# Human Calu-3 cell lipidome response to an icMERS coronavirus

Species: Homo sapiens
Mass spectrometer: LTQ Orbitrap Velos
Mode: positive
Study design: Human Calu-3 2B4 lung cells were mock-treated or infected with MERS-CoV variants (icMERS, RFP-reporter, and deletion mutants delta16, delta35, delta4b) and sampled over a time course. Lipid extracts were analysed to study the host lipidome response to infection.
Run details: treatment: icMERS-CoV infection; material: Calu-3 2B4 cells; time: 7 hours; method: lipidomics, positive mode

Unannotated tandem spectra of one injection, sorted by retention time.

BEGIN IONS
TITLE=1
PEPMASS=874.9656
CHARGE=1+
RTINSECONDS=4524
97.1083 4
141.9437 4
184.0730 50
185.0761 6
188.1816 4
269.1458 3
298.0063 4
328.0160 4
371.3771 4
427.5149 4
461.0761 4
465.2059 4
575.5104 5
595.5908 4
596.2712 4
856.9496 5
874.9683 100
END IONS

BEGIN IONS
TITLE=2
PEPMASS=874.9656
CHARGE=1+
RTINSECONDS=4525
184.0874 7
300.3059 7
339.3683 10
414.3105 6
553.5212 6
575.6270 57
577.6452 9
601.6376 19
603.5811 28
668.3644 7
745.8864 7
757.7237 9
815.5575 19
816.9169 9
843.5993 6
856.9747 63
857.9905 100
866.3109 10
END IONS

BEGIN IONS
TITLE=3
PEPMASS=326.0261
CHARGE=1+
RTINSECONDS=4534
98.0076 2
138.1277 3
183.1997 3
192.0615 5
207.1379 3
227.2416 3
238.2355 5
251.2097 9
266.0504 100
266.9985 48
269.2514 3
281.3254 4
284.2576 2
291.3032 6
298.3486 6
308.2873 63
309.2747 18
318.3867 5
END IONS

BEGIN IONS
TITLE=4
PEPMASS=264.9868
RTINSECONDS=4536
95.0852 3
97.1009 2
109.1009 2
135.1167 3
221.9928 10
222.9768 100
223.9780 91
224.9787 46
247.2417 10
247.9730 3
248.9719 2
264.9867 77
END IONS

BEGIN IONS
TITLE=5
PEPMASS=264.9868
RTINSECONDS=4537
95.0025 5
109.0770 4
121.1313 3
137.1599 4
149.1285 8
151.1437 4
177.1980 6
191.1862 5
194.1721 3
205.1380 5
207.2035 5
219.1432 6
223.1772 9
229.2505 5
237.2225 4
246.1893 5
247.2244 100
248.2733 6
END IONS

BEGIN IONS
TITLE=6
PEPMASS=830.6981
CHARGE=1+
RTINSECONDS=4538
183.9836 100
184.8288 4
566.7176 3
689.7714 5
770.7794 2
771.6393 3
801.8602 3
812.8697 14
813.7549 5
END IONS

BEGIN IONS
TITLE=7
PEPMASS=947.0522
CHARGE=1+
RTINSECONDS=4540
580.3536 4
608.5891 3
617.8003 4
647.7925 11
673.7712 5
690.8702 3
758.7950 6
773.8018 4
783.6439 4
811.9816 3
840.8113 3
851.8958 5
886.8935 7
887.7166 5
889.0442 7
928.8189 18
930.0355 100
938.3861 4
END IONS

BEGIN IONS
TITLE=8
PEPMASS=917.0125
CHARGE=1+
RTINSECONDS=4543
530.5882 6
588.9218 7
594.8639 8
603.7573 8
608.9187 9
617.7418 6
756.8449 9
802.1383 9
829.0983 9
856.7305 18
857.7866 8
859.0819 12
873.0416 6
882.4330 6
897.3132 10
899.0660 39
899.9920 100
908.8303 12
END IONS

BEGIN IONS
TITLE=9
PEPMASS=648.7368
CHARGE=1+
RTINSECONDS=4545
647.7246 12
648.3726 1
648.4494 1
648.5150 1
648.5665 1
648.7368 100
648.9664 1
END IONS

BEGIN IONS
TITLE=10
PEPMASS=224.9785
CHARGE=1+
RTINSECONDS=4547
111.1070 3
123.0900 7
124.1100 4
140.0374 3
151.1280 6
161.1855 4
165.2026 8
167.1485 5
168.0591 17
179.1066 15
182.2221 15
183.1310 21
184.0334 5
189.2432 8
193.1113 3
197.1585 9
207.1376 100
208.1965 21
END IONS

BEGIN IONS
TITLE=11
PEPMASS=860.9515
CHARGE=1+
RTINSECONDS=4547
184.0732 3
282.3142 2
296.3311 5
300.3258 23
312.7182 1
328.3589 2
338.3791 1
352.3931 3
356.3885 14
842.9392 5
860.9504 100
END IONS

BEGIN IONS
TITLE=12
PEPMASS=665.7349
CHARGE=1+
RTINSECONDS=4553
552.3461 7
553.3567 12
608.4810 36
609.4332 100
610.4623 8
646.8466 20
647.7712 38
648.6562 19
649.3411 4
END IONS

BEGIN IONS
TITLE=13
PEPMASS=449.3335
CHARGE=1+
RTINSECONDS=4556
99.1224 8
141.1628 19
142.0909 20
143.1517 5
149.0322 5
225.1996 5
289.2477 13
290.2083 52
291.2363 28
308.3303 14
309.2932 12
318.9642 6
361.4187 5
389.4090 7
390.3780 8
391.3383 15
431.5117 100
432.3793 16
END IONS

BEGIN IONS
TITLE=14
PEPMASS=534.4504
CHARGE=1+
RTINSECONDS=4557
208.9339 8
265.2482 10
387.3970 13
394.3959 8
406.4144 13
433.4208 8
446.3766 9
460.5517 10
474.2748 16
475.4557 25
476.3705 37
491.4221 10
492.4558 10
498.3025 8
499.5751 15
516.5464 100
517.3538 81
525.4784 23
END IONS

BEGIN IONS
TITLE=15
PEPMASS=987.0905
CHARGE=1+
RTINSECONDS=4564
579.8178 9
603.6610 6
631.5481 8
638.2377 15
687.8151 36
717.8693 5
783.6943 10
810.5055 6
894.2510 5
927.2245 23
928.8068 7
930.1179 6
942.8402 13
944.0451 5
951.8544 10
955.9423 9
968.9802 56
970.0352 100
END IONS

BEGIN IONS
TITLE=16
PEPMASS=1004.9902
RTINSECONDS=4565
309.3201 38
563.7497 22
648.4968 24
703.8074 19
705.0225 27
705.8083 41
752.6378 42
867.2790 19
893.0394 37
920.1892 16
920.8652 28
943.5345 33
944.6489 21
951.9240 21
970.3546 45
975.1279 20
986.7505 22
987.9980 100
END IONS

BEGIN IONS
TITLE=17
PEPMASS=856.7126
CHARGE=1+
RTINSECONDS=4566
183.9263 100
538.6887 3
549.6920 3
573.6584 3
574.5421 3
592.4014 4
599.7616 4
770.3003 3
771.5977 4
783.9894 3
796.6695 7
797.6401 12
799.9180 3
829.2510 4
837.9370 3
838.9501 21
839.8044 5
848.3075 3
END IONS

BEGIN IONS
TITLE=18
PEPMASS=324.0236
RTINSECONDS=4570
81.0947 5
168.0857 4
179.9966 10
194.1813 6
197.1317 5
253.2956 5
254.2542 5
262.3081 5
263.9738 86
264.9948 100
265.9727 17
281.2271 5
282.1776 11
289.1903 7
293.9541 6
305.3193 23
306.2466 87
307.2979 39
END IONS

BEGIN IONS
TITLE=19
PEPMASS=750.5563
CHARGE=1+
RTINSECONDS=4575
336.1639 10
361.3973 26
364.4390 100
386.2752 12
387.4322 46
390.3536 95
392.4066 40
493.3739 14
510.6791 9
609.7003 23
666.4595 9
674.6438 15
691.9209 14
693.1116 12
707.6744 34
721.3834 13
732.7566 63
733.9011 21
END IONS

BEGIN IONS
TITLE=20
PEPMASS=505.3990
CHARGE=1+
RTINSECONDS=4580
167.9643 6
281.1531 6
379.4010 9
399.4596 10
428.4665 10
429.4668 10
442.6673 6
445.4031 28
446.3875 7
447.2848 26
459.4337 7
462.4557 11
478.4303 8
487.4417 100
488.4533 72
489.5146 8
496.1963 9
497.0806 57
END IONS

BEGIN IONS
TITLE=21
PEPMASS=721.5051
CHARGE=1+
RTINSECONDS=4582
111.0107 5
128.0483 6
184.0730 100
185.0774 12
207.9625 6
255.2325 6
294.8338 6
356.3883 75
357.3912 42
419.4203 6
420.7840 6
545.7640 6
END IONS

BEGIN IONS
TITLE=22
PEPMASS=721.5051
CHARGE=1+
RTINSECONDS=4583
184.0880 61
272.2515 17
294.2889 11
395.2699 10
561.4999 13
594.6979 16
623.7024 11
661.6000 59
665.3671 22
668.9441 10
683.3254 22
686.0704 15
692.5343 13
702.9510 19
703.6693 100
704.5471 100
705.5390 22
712.0273 14
END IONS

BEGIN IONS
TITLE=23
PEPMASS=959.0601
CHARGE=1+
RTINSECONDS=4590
575.7079 10
603.7662 18
609.6295 10
631.6795 8
659.7691 11
703.9904 9
715.0522 12
816.2139 8
873.7657 14
874.9392 14
886.4900 9
897.0594 7
903.4885 7
922.7378 8
924.2991 9
940.9460 48
942.1101 100
942.8253 16
END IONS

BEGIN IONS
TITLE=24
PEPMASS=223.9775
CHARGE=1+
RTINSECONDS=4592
110.0840 66
116.0219 61
123.0255 22
124.1624 35
147.9362 43
148.9695 27
164.0067 77
165.1134 30
166.0841 35
167.0827 25
178.1660 34
180.0411 14
181.1225 21
182.0955 46
183.0130 33
196.1436 18
206.1157 100
207.1274 68
END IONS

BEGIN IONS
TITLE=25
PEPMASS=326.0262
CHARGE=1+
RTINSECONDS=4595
222.9938 3
223.9779 3
224.9787 32
266.0050 43
266.9891 100
END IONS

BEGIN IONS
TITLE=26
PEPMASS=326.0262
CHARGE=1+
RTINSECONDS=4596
166.2034 3
183.1905 3
193.2002 2
234.1227 3
238.2876 8
248.2728 2
251.1606 6
263.2237 3
265.9471 100
267.0249 57
268.1772 8
272.0972 4
280.2609 2
284.2140 10
290.1620 10
297.1571 2
308.3571 46
309.2680 15
END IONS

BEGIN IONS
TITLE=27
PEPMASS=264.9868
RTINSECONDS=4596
95.0850 2
109.1010 2
221.9925 11
222.9768 100
223.9780 88
224.9788 43
247.2420 7
247.9715 3
248.9732 2
264.9866 78
END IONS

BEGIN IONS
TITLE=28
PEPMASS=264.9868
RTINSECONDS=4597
95.1032 6
111.1132 5
121.0376 4
123.1235 5
125.1134 4
135.1302 3
137.0730 5
149.1123 6
151.0784 5
177.1160 7
191.1227 5
205.1411 7
206.1112 3
207.0674 3
219.1123 7
223.0512 5
247.1787 100
248.2092 5
END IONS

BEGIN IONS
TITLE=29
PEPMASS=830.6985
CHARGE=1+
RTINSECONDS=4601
183.9543 100
550.6534 2
592.6961 4
626.7001 3
672.8942 2
689.7280 13
730.7103 2
742.7454 3
771.2654 7
772.5246 5
786.7996 3
787.7150 7
812.7452 15
813.9255 3
END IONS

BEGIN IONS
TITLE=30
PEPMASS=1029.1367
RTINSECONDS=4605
223.0556 8
281.2753 8
337.3160 8
365.0978 8
371.0981 9
447.8605 13
451.3859 7
576.4709 8
709.8072 9
774.6443 11
875.8109 7
944.0365 11
968.6422 10
969.7960 9
993.2306 8
1000.6691 8
1010.9448 42
1012.0204 100
END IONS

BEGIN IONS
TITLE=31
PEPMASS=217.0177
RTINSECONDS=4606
59.0320 4
111.0123 6
129.0359 6
129.9651 7
133.1630 4
135.0565 8
142.1683 5
155.0636 50
155.8593 6
157.0186 94
157.9919 10
173.1648 93
176.0671 2
182.0869 10
199.0531 100
215.1844 4
END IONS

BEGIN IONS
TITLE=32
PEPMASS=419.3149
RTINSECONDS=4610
127.0580 53
149.0255 20
254.1124 7
261.2517 10
275.2478 76
278.8744 10
289.2676 8
293.2646 40
322.2555 8
359.3325 12
361.2597 8
363.2549 33
375.2763 10
376.3726 7
378.3246 8
383.4312 14
401.3468 100
402.4315 37
END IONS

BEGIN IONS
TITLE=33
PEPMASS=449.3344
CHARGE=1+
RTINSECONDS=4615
85.0668 12
86.1161 6
141.0878 47
142.1209 34
143.1228 10
151.0262 7
289.3560 21
290.1921 55
291.2096 47
308.3013 10
309.3267 19
389.4117 17
390.7161 9
391.4006 22
406.2785 8
431.4111 100
432.3773 41
441.1262 9
END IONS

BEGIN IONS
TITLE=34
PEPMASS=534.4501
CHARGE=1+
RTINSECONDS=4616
195.1348 8
237.2522 13
377.1563 9
394.4364 8
406.4979 9
440.3870 9
459.4376 10
471.3636 10
473.4836 11
474.3561 22
476.3534 14
478.4803 11
483.5005 11
492.2744 9
499.4290 28
516.5751 94
517.3485 100
518.3431 9
END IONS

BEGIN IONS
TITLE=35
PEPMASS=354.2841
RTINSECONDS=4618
102.9967 100
116.1541 2
137.0326 3
175.0604 45
237.2089 4
266.2134 4
267.1526 6
268.9633 3
281.0586 3
285.3204 5
292.3392 4
294.2944 3
295.1570 3
312.2462 3
318.3030 2
319.1599 4
336.3153 21
337.2958 42
END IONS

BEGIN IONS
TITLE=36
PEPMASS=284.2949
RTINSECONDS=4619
98.1024 4
115.0517 5
169.0558 4
197.1500 4
199.9872 6
207.1219 8
219.1714 4
224.1235 14
225.0589 10
227.2191 5
241.9810 6
243.2015 5
247.2317 6
248.1065 7
249.2759 34
266.1914 48
267.1707 100
268.2126 8
END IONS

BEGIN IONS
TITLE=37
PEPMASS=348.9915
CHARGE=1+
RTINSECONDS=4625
97.0357 9
151.1529 4
179.0394 6
195.1090 13
205.1178 5
219.1765 12
247.1866 7
261.3226 5
267.0467 11
272.9619 8
285.2307 7
290.2484 5
291.1895 12
295.2938 5
303.3292 11
331.3349 100
332.3196 9
340.0486 7
END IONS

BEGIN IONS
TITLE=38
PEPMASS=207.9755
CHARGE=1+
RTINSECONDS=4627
148.1129 2
151.1232 1
166.0863 4
166.1225 2
190.1217 2
190.1575 2
207.9758 100
END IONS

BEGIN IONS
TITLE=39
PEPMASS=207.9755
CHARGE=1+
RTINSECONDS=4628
87.1044 5
97.9781 6
108.1236 7
116.0564 47
120.1246 7
123.1043 14
137.1047 12
138.1631 5
147.1815 20
148.1140 20
152.0280 17
163.1888 4
166.0482 97
166.9045 28
191.1378 100
192.0887 25
END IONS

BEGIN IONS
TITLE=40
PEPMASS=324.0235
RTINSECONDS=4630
154.0698 4
156.1125 4
179.1915 4
220.2744 5
246.2885 4
264.0805 100
265.0202 99
266.1295 27
267.1845 8
268.3089 5
278.2683 8
280.2648 5
281.2698 4
282.3073 11
283.0885 6
288.2833 5
306.2285 65
307.2463 24
END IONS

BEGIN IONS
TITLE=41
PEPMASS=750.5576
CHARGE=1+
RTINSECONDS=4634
356.9533 6
361.3168 16
364.2453 100
387.3160 43
390.3335 100
392.2294 20
517.4935 7
608.7846 6
609.5641 6
626.5646 6
652.7273 6
690.6776 7
691.5186 9
692.9069 20
707.5649 17
720.3242 11
732.5859 58
733.6845 18
END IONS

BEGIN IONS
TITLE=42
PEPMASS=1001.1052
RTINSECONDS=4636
339.2102 22
390.0095 26
557.4477 21
700.6378 37
772.8058 23
783.6727 20
791.4477 36
830.5912 35
865.9283 21
882.7310 27
926.7621 55
930.6819 20
943.0211 19
956.1050 31
965.8141 28
982.1093 21
983.0569 100
984.2278 56
END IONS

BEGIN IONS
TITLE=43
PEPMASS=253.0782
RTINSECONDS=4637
111.0708 4
123.0851 4
151.1106 5
153.0888 4
165.1197 4
169.0980 14
178.2114 6
179.1847 4
192.9504 95
195.1334 11
196.2095 16
197.1653 4
207.2083 15
211.0392 100
217.2178 14
225.1230 7
235.1093 84
236.1870 21
END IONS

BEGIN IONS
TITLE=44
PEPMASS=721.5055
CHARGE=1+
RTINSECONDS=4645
184.0466 49
253.0907 14
361.0544 22
530.7493 20
562.7397 18
589.4525 17
634.6459 17
661.5620 57
662.5084 15
663.4476 21
664.1388 19
677.9781 20
682.8449 15
685.7667 20
702.8934 39
703.6779 100
705.4803 47
712.6864 24
END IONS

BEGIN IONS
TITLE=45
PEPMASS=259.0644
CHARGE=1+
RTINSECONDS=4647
109.9508 1
156.9671 2
159.1832 1
163.0566 2
169.0172 1
175.0843 2
177.0808 1
185.0782 2
199.0710 10
201.0888 5
216.0869 1
217.1159 4
218.1039 1
224.2511 1
241.2096 12
242.1723 3
243.0244 1
259.0646 100
END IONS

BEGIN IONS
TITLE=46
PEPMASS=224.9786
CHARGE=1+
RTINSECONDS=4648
110.1010 5
115.1029 4
123.0509 8
137.0812 7
143.0275 5
151.1273 6
155.1589 6
164.1554 5
165.1423 17
168.0840 11
168.9267 10
179.1336 23
182.0898 8
183.1253 19
189.2043 7
197.1998 6
207.1132 100
208.1301 11
END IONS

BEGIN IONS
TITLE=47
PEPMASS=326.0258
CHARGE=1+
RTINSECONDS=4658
174.8546 3
224.1781 2
238.2013 3
251.0349 3
252.1730 4
263.2628 2
264.2640 2
266.0422 100
267.1024 53
268.1319 6
282.2586 3
283.2852 2
284.2391 10
290.3359 4
291.3649 5
307.1862 10
309.3493 13
END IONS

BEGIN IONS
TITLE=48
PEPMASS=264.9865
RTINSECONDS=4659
221.9927 9
222.9767 100
223.9780 79
224.9787 35
247.2421 4
247.9716 3
264.9866 77
END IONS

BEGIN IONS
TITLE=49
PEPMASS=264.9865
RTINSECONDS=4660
97.0086 4
111.0703 6
123.1330 4
125.0826 7
135.0804 7
149.1605 11
151.1297 5
165.2106 6
177.1660 6
181.0461 7
205.0839 12
206.1935 4
207.1438 6
219.2711 9
223.1737 7
229.1966 5
247.2204 100
248.1703 6
END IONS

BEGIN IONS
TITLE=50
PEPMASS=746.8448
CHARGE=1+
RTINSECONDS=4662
184.0730 30
605.5513 1
703.4639 1
746.8457 100
END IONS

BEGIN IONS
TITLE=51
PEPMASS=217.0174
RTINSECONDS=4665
103.9238 1
111.0437 8
114.0908 3
146.0560 1
155.0701 23
157.0975 3
157.9344 10
158.9474 8
173.0805 14
199.0979 3
212.0298 1
217.0177 100
END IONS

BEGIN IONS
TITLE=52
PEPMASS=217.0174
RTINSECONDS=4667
59.0502 15
80.8953 5
110.9727 6
114.9520 6
119.0804 4
125.0571 4
130.1414 4
147.1453 6
155.0159 58
157.0250 100
157.9045 21
159.1276 7
171.1136 4
173.0594 55
173.9636 8
175.1505 12
181.9808 7
199.1352 68
END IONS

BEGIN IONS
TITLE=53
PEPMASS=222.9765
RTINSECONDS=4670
122.9921 11
124.9704 7
126.1013 13
139.1373 6
147.0868 6
151.0501 7
163.0943 20
165.0753 17
166.1228 12
177.1501 32
179.1683 6
181.1812 13
182.1437 15
187.1843 10
195.2067 10
205.1880 100
206.1797 6
207.0874 25
END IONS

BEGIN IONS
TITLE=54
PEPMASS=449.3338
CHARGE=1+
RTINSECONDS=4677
85.0905 24
100.1226 12
141.1342 61
142.1174 39
143.0258 12
288.9966 11
290.1463 57
291.1591 43
308.2371 13
387.2672 19
389.2102 27
390.0950 12
391.1866 22
392.1779 9
403.4827 11
405.3468 9
431.4278 100
432.3404 42
END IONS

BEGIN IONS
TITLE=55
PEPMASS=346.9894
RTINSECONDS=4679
165.0222 17
175.1199 25
235.2841 22
249.1478 26
259.2939 18
273.1903 21
277.1129 32
285.2868 30
287.2512 52
289.2414 22
301.1526 26
306.1074 17
311.1072 14
319.3376 14
329.3456 100
330.2769 14
332.2117 15
345.2504 36
END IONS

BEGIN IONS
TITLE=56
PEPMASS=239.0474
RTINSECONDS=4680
116.9678 26
117.9714 9
124.1117 2
133.0857 3
138.0003 58
156.0109 6
162.0004 32
179.0267 100
180.0110 5
180.9948 41
181.0856 3
182.1536 12
195.0365 4
196.0394 34
196.1676 3
197.0405 70
221.2016 4
222.1849 5
END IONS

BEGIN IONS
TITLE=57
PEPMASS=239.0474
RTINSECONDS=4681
133.0794 12
151.0354 4
163.0734 3
164.1502 4
175.1203 2
177.0946 2
178.9189 100
180.0083 7
181.0805 5
182.1376 9
193.1150 4
195.0154 5
195.9991 20
196.9630 52
203.1168 4
221.1115 51
222.2014 11
END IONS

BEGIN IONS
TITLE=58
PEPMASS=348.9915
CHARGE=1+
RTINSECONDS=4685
121.1022 76
123.8804 66
179.0259 82
222.9775 82
261.1523 80
266.0039 72
288.9799 100
292.8186 76
331.2654 85
337.9761 61
END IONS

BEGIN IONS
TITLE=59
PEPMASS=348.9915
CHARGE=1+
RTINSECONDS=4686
179.2182 7
195.0333 7
207.0816 8
217.0099 7
235.2715 7
237.1595 7
251.1992 7
261.1356 7
289.2276 22
291.2552 26
303.2906 9
305.2664 8
306.1874 8
307.2350 9
313.2366 12
331.3208 100
332.1778 18
347.1626 12
END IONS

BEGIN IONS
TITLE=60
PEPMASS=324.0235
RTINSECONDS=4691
222.9767 17
264.0030 43
264.9869 100
265.9890 4
END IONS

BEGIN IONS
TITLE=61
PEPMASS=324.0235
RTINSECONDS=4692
139.0159 4
180.0288 10
197.1213 4
210.2274 5
224.1754 3
236.1573 7
263.2569 5
263.9980 78
264.9494 100
266.1077 26
267.1845 5
268.2662 4
282.0494 10
287.2339 4
288.2271 10
305.2485 16
306.2857 84
307.2669 26
END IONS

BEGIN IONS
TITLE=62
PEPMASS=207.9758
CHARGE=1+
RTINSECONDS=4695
91.1114 1
98.0976 1
106.8884 1
108.1463 1
148.1124 1
149.1315 1
151.1224 1
165.9770 1
166.0869 3
190.1225 2
190.1595 1
194.8505 1
207.9757 100
END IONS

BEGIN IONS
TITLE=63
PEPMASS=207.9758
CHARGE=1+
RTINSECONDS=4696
109.1466 4
110.0634 38
111.1411 4
124.0235 6
125.1171 11
126.0240 9
138.1060 16
148.0675 20
151.0872 20
152.1620 32
162.1372 31
163.1136 4
164.0313 10
165.1311 16
166.1004 100
180.0937 56
181.2053 7
END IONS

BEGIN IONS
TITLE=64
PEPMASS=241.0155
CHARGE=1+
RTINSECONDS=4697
134.9849 2
139.1004 2
165.1153 4
167.1614 2
169.0383 3
171.1471 2
180.9970 100
181.9612 82
182.9724 12
185.1765 3
197.1009 4
198.1822 3
199.0570 10
200.0548 3
205.1683 8
223.2431 48
224.2184 7
END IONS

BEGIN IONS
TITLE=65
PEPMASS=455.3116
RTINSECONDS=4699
295.2224 9
311.2935 8
315.0925 16
325.2971 11
357.3739 9
359.3421 8
367.3052 9
370.1818 17
371.1297 24
381.2991 8
395.2673 64
396.2968 18
397.3244 44
409.3476 17
411.4074 12
437.4148 100
438.3587 54
447.0741 24
END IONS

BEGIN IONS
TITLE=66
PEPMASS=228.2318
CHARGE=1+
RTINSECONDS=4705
88.1060 9
114.1327 9
115.0991 11
126.1325 9
128.1170 70
168.0490 45
169.1317 14
170.1136 34
175.0499 9
182.1371 26
183.1144 20
186.0674 28
187.0015 21
192.1348 25
193.1364 12
200.1537 9
210.2511 100
211.1119 59
END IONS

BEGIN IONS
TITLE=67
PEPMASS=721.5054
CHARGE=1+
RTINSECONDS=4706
184.0375 38
307.1603 14
435.2589 16
597.6004 15
606.7604 12
633.5162 14
637.4843 25
661.4454 86
663.3014 27
664.2808 28
678.4277 23
679.6410 15
685.3828 26
703.0142 33
703.7266 100
704.7996 84
705.5509 21
712.6096 17
END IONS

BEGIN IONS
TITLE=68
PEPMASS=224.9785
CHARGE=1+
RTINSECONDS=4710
111.0927 4
123.0374 9
137.0852 11
141.0461 6
161.1264 6
164.0830 9
165.1452 17
166.0729 9
167.1381 4
168.1833 7
179.1669 30
182.1765 18
183.1164 17
184.0485 16
189.1700 15
197.1850 14
207.1516 100
208.0599 23
END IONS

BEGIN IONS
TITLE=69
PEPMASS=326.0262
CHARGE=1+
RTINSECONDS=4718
222.9937 3
223.9777 4
224.9787 32
266.0051 40
266.9891 100
END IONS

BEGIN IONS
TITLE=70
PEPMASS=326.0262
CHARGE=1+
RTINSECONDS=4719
151.1329 3
194.0431 3
226.1643 3
227.1849 3
228.1523 4
238.1429 3
242.2179 3
251.1171 5
265.3000 9
265.9535 100
266.9467 50
267.9929 7
280.2388 3
281.1964 6
284.0980 3
290.2844 5
308.1956 32
309.3065 11
END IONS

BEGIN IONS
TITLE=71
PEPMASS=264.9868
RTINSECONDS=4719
221.9923 7
222.9767 100
223.9780 79
224.9787 28
247.2421 5
264.9867 82
END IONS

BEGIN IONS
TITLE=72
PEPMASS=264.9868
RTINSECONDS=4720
95.1249 4
123.1481 5
137.0668 5
149.1045 5
151.1978 5
163.2134 6
165.1127 4
177.1705 7
181.0594 5
205.1852 5
206.9932 8
209.0502 4
219.2238 5
223.1828 4
229.2682 6
237.2415 6
247.2181 100
248.2389 4
END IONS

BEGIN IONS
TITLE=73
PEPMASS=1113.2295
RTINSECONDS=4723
211.2560 9
266.9836 11
460.4021 11
521.4564 10
542.3761 14
663.7136 10
868.7127 12
913.2906 21
939.0389 11
969.8271 11
1012.1653 10
1027.6771 18
1041.7917 24
1054.4620 13
1077.1134 17
1077.8654 11
1095.2433 73
1096.2870 100
END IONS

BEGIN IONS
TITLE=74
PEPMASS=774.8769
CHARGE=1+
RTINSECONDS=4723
184.0732 13
774.8771 100
END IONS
